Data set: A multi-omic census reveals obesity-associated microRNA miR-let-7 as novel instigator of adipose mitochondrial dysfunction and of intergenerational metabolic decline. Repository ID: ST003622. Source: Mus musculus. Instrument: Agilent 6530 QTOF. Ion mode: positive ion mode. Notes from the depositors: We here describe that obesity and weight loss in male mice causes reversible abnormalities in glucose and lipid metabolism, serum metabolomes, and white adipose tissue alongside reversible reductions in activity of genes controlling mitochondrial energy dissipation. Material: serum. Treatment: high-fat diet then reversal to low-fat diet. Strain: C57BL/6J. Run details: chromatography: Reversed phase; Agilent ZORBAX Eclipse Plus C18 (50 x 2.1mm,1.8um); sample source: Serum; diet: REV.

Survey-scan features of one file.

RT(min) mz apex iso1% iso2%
1.42 274.092 3.1e3 - -
1.42 111.008 2.4e3 - -
1.42 674.969 2.1e3 - -
1.42 469.106 2.1e3 24 -
1.42 879.018 1.8e3 - -
1.42 548.977 1.7e3 - -
1.42 901.003 1.2e3 - -
1.42 680.987 1.1e3 - -
1.42 127.042 8.3e2 - -
1.42 344.929 7.0e2 - -
1.42 190.127 6.9e2 - -
1.42 894.998 6.7e2 - -
1.42 68.998 6.7e2 - -
1.42 615.036 4.0e3 27 -
1.42 437.973 4.0e3 - -
1.42 460.961 3.2e3 17 22
1.42 212.010 2.8e3 - -
1.42 444.996 2.1e3 24 -
1.42 637.015 2.0e3 27 -
1.42 645.018 1.5e3 - -
1.42 652.988 1.3e3 - -
1.42 659.002 1.2e3 34 -
1.42 888.978 1.1e3 - -
1.42 262.128 1.1e3 - -
1.42 243.087 1.1e3 - -
1.42 491.087 9.9e2 - -
1.42 142.087 9.1e2 - -
1.42 433.978 8.6e2 - -
1.42 159.157 7.6e2 - -
1.42 309.151 7.2e2 - -
1.42 344.924 7.0e2 - -
1.43 423.008 3.1e3 - -
1.43 431.008 2.5e3 - -
1.43 158.154 2.0e3 - -
1.43 98.984 1.9e3 - -
1.43 136.508 1.7e3 - -
1.43 623.025 1.5e3 35 -
1.43 263.075 1.3e3 - -
1.43 859.017 7.8e2 - -
1.43 285.988 6.9e2 - -
